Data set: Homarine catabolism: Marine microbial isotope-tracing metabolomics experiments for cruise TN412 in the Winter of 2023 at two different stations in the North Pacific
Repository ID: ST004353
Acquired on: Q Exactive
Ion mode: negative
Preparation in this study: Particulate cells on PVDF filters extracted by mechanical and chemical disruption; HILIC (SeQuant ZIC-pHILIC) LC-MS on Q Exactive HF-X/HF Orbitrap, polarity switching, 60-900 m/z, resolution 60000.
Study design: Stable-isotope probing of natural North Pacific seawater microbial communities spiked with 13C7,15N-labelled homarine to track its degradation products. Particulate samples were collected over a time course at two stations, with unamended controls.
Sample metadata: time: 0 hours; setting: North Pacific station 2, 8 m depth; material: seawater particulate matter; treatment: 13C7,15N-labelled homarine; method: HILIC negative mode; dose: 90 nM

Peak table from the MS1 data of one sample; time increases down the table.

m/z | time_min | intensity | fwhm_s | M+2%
143.035 | 9.27 | 5.2e4 | 8 | -
176.046 | 9.27 | 4.9e4 | 23 | -
241.085 | 9.27 | 4.7e4 | 11 | -
103.998 | 9.27 | 4.5e4 | 55 | -
149.082 | 9.27 | 4.4e4 | 6 | -
126.030 | 9.27 | 4.3e4 | 29 | -
226.873 | 9.29 | 6.6e4 | 7 | -
224.875 | 9.29 | 6.5e4 | 9 | -
288.789 | 9.30 | 5.7e4 | 13 | -
61.036 | 9.33 | 8.0e4 | 25 | -
141.001 | 9.35 | 9.7e4 | 70 | -
222.817 | 9.35 | 6.6e4 | 6 | -
71.013 | 9.35 | 6.1e4 | 30 | -
151.025 | 9.36 | 1.5e5 | 12 | -
296.687 | 9.36 | 1.2e5 | 23 | -
92.049 | 9.38 | 1.1e5 | 182 | -
117.045 | 9.38 | 6.0e4 | 7 | -
492.546 | 9.39 | 8.8e4 | 20 | -
118.910 | 9.39 | 8.1e4 | 25 | -
310.675 | 9.39 | 5.3e4 | 7 | -
300.685 | 9.41 | 1.4e5 | 33 | -
490.548 | 9.41 | 8.9e4 | 18 | -
302.731 | 9.41 | 8.2e4 | 8 | -
212.132 | 9.41 | 5.2e4 | 86 | -
254.882 | 9.42 | 2.3e5 | 22 | -
162.840 | 9.42 | 7.7e4 | 19 | -
284.733 | 9.44 | 1.7e5 | 19 | -
388.639 | 9.46 | 1.3e5 | 16 | -
61.998 | 9.46 | 1.2e5 | 168 | -
120.908 | 9.46 | 1.0e5 | 23 | -
80.929 | 9.46 | 8.7e4 | 21 | -
245.808 | 9.46 | 5.7e4 | 14 | -
160.842 | 9.47 | 1.6e5 | 19 | -
162.959 | 9.49 | 3.2e5 | 7 | -
61.115 | 9.49 | 1.7e5 | 25 | -
375.605 | 9.49 | 1.3e5 | 15 | -
373.607 | 9.49 | 1.0e5 | 10 | -
377.603 | 9.49 | 9.6e4 | 11 | -
158.844 | 9.49 | 8.5e4 | 16 | -
188.057 | 9.49 | 5.3e4 | 11 | -
390.638 | 9.50 | 9.5e4 | 20 | -
61.027 | 9.50 | 9.3e4 | 33 | -
112.039 | 9.50 | 4.4e4 | 8 | -
286.731 | 9.52 | 1.8e5 | 19 | -
179.057 | 9.52 | 1.5e5 | 7 | -
200.094 | 9.52 | 1.1e5 | 27 | -
294.689 | 9.52 | 1.1e5 | 22 | -
121.028 | 9.52 | 9.6e4 | 62 | -
80.902 | 9.52 | 8.0e4 | 23 | -
96.911 | 9.52 | 7.3e4 | 16 | -
129.091 | 9.52 | 7.0e4 | 85 | -
228.089 | 9.52 | 6.8e4 | 35 | -
80.954 | 9.52 | 6.8e4 | 14 | -
204.089 | 9.52 | 6.6e4 | 25 | -
78.954 | 9.52 | 6.1e4 | 14 | -
391.667 | 9.52 | 5.6e4 | 10 | -
176.082 | 9.52 | 5.0e4 | 8 | -
214.080 | 9.54 | 1.8e5 | 24 | -
174.078 | 9.54 | 7.7e4 | 6 | -
169.051 | 9.54 | 4.9e4 | 9 | -
252.884 | 9.55 | 2.1e5 | 21 | -
386.641 | 9.55 | 9.9e4 | 16 | -
301.683 | 9.55 | 9.7e4 | 30 | -
179.844 | 9.55 | 5.9e4 | 9 | -
751.545 | 9.55 | 3.8e4 | 4 | -
61.003 | 9.57 | 1.3e5 | 4 | -
265.922 | 9.57 | 9.5e4 | 8 | -
78.905 | 9.57 | 7.9e4 | 21 | -
298.686 | 9.57 | 6.7e4 | 21 | -
218.896 | 9.57 | 6.5e4 | 21 | -
222.817 | 9.57 | 5.7e4 | 13 | -
61.036 | 9.58 | 6.5e4 | 22 | -
123.957 | 9.58 | 4.3e4 | 8 | -
303.682 | 9.60 | 1.2e5 | 31 | -
305.680 | 9.60 | 9.7e4 | 31 | -
80.877 | 9.61 | 1.1e5 | 14 | -
78.881 | 9.61 | 7.9e4 | 14 | -
211.912 | 9.61 | 7.9e4 | 5 | -
224.875 | 9.61 | 6.4e4 | 15 | -
184.007 | 9.61 | 6.2e4 | 7 | -
80.930 | 9.61 | 5.0e4 | 9 | -
212.238 | 9.63 | 4.5e4 | 27 | -
308.676 | 9.64 | 1.9e5 | 35 | -
256.236 | 9.64 | 5.0e4 | 9 | -
310.675 | 9.64 | 5.0e4 | 13 | -
63.999 | 9.66 | 5.9e4 | 58 | -
148.062 | 9.66 | 4.7e4 | 4 | -
76.987 | 9.67 | 1.1e5 | 5 | -
122.071 | 9.67 | 5.2e4 | 34 | -
191.057 | 9.69 | 5.6e4 | 23 | -
95.060 | 9.69 | 4.7e4 | 51 | -
132.019 | 9.69 | 4.5e4 | 11 | -
114.055 | 9.71 | 8.2e4 | 11 | -
115.039 | 9.71 | 4.9e4 | 33 | -
165.894 | 9.72 | 1.0e5 | 16 | -
226.873 | 9.74 | 5.7e4 | 16 | -
206.046 | 9.74 | 4.5e4 | 20 | -
156.942 | 9.75 | 6.8e4 | 22 | -
211.912 | 9.75 | 4.6e4 | 20 | -
282.084 | 9.77 | 6.5e4 | 10 | -
77.968 | 9.77 | 6.0e4 | 5 | -
418.866 | 9.77 | 4.6e4 | 14 | -
134.960 | 9.77 | 3.9e4 | 11 | -
214.082 | 9.78 | 1.4e5 | 11 | -
174.078 | 9.78 | 9.3e4 | 12 | -
188.093 | 9.78 | 5.2e4 | 32 | -
100.003 | 9.78 | 4.9e4 | 22 | -
212.132 | 9.78 | 4.9e4 | 58 | -
72.008 | 9.78 | 4.8e4 | 26 | -
115.050 | 9.78 | 4.2e4 | 9 | -
191.093 | 9.80 | 6.4e4 | 20 | -
84.044 | 9.80 | 5.5e4 | 43 | -
117.020 | 9.82 | 9.0e4 | 10 | -
110.043 | 9.82 | 8.4e4 | 23 | -
163.896 | 9.82 | 8.3e4 | 21 | -
94.004 | 9.82 | 7.1e4 | 8 | -
107.037 | 9.82 | 6.9e4 | 12 | -
79.029 | 9.82 | 6.8e4 | 13 | -
158.072 | 9.82 | 6.2e4 | 16 | -
169.051 | 9.82 | 5.4e4 | 23 | -
230.105 | 9.82 | 4.7e4 | 7 | -
117.045 | 9.82 | 4.6e4 | 23 | -
211.073 | 9.82 | 4.6e4 | 14 | -
151.050 | 9.82 | 4.0e4 | 20 | -
78.966 | 9.83 | 3.8e4 | 8 | -
235.121 | 9.85 | 3.9e4 | 13 | -
246.930 | 9.86 | 1.5e5 | 19 | -
352.895 | 9.86 | 4.7e4 | 19 | -
440.861 | 9.86 | 4.6e4 | 7 | -
180.957 | 9.88 | 1.7e5 | 20 | -
116.927 | 9.88 | 1.4e5 | 20 | -
176.082 | 9.88 | 5.3e4 | 38 | -
159.030 | 9.88 | 4.7e4 | 13 | -
172.957 | 9.89 | 5.6e4 | 23 | -
103.998 | 9.89 | 5.0e4 | 22 | -
283.638 | 9.89 | 4.4e4 | 57 | -
142.962 | 9.89 | 3.8e4 | 10 | -
228.932 | 9.91 | 3.9e5 | 15 | -
162.959 | 9.91 | 3.8e5 | 19 | -
166.957 | 9.91 | 2.5e5 | 4 | -
140.965 | 9.91 | 2.0e5 | 23 | -
294.904 | 9.91 | 1.9e5 | 14 | -
334.897 | 9.91 | 1.5e5 | 16 | -
400.868 | 9.91 | 1.0e5 | 8 | -
286.923 | 9.91 | 5.3e4 | 12 | -
222.915 | 9.91 | 4.6e4 | 21 | -
72.992 | 9.91 | 4.5e4 | 5 | -
378.874 | 9.91 | 4.1e4 | 12 | -
226.908 | 9.91 | 4.1e4 | 6 | -
312.902 | 9.92 | 9.2e4 | 18 | -
178.062 | 9.94 | 4.6e4 | 13 | -
182.955 | 9.94 | 3.9e4 | 8 | -
76.990 | 9.96 | 1.1e5 | 74 | -
414.163 | 9.97 | 2.0e5 | 15 | -
75.993 | 9.97 | 1.0e5 | 42 | -
258.733 | 9.97 | 8.6e4 | 7 | -
260.731 | 9.97 | 7.1e4 | 9 | -
132.983 | 9.97 | 4.5e4 | 24 | -
115.075 | 9.99 | 1.7e5 | 119 | -
93.045 | 9.99 | 5.2e4 | 11 | -
146.024 | 9.99 | 4.0e4 | 11 | -
137.071 | 9.99 | 3.9e4 | 25 | -
180.926 | 10.00 | 6.7e4 | 7 | -
246.898 | 10.02 | 5.4e4 | 8 | -
212.786 | 10.02 | 4.5e4 | 12 | -
92.927 | 10.04 | 3.8e5 | 4 | -
216.780 | 10.04 | 1.1e5 | 12 | -
214.783 | 10.04 | 1.1e5 | 12 | -
116.034 | 10.04 | 3.9e4 | 7 | -
218.778 | 10.05 | 5.6e4 | 8 | -
61.002 | 10.07 | 1.6e5 | 15 | -
199.805 | 10.07 | 5.1e4 | 14 | -
198.892 | 10.07 | 4.4e4 | 7 | -
256.236 | 10.07 | 4.2e4 | 25 | -
214.082 | 10.08 | 1.1e5 | 13 | -
152.995 | 10.08 | 7.2e4 | 12 | -
198.924 | 10.08 | 5.1e4 | 13 | -
61.027 | 10.10 | 6.0e4 | 14 | -
155.036 | 10.11 | 3.9e4 | 31 | -
61.017 | 10.13 | 2.6e5 | 7 | -
195.810 | 10.13 | 8.0e4 | 20 | -
119.946 | 10.13 | 5.9e4 | 20 | -
253.093 | 10.15 | 9.8e4 | 13 | -
289.070 | 10.16 | 1.1e5 | 11 | -
201.078 | 10.16 | 7.2e4 | 33 | -
169.833 | 10.16 | 6.1e4 | 23 | -
167.836 | 10.16 | 5.6e4 | 13 | -
134.864 | 10.16 | 4.9e4 | 42 | -
197.808 | 10.18 | 8.1e4 | 23 | -
119.035 | 10.18 | 4.0e4 | 12 | -
117.045 | 10.18 | 3.8e4 | 7 | -
136.891 | 10.19 | 1.8e5 | 46 | -
180.066 | 10.19 | 3.9e4 | 20 | -
170.833 | 10.21 | 3.2e5 | 25 | -
168.836 | 10.21 | 2.3e5 | 23 | -
172.830 | 10.21 | 2.1e5 | 23 | -
138.874 | 10.21 | 2.0e5 | 29 | -
136.877 | 10.21 | 2.0e5 | 32 | -
182.929 | 10.21 | 1.5e5 | 16 | -
71.013 | 10.21 | 4.0e4 | 23 | -
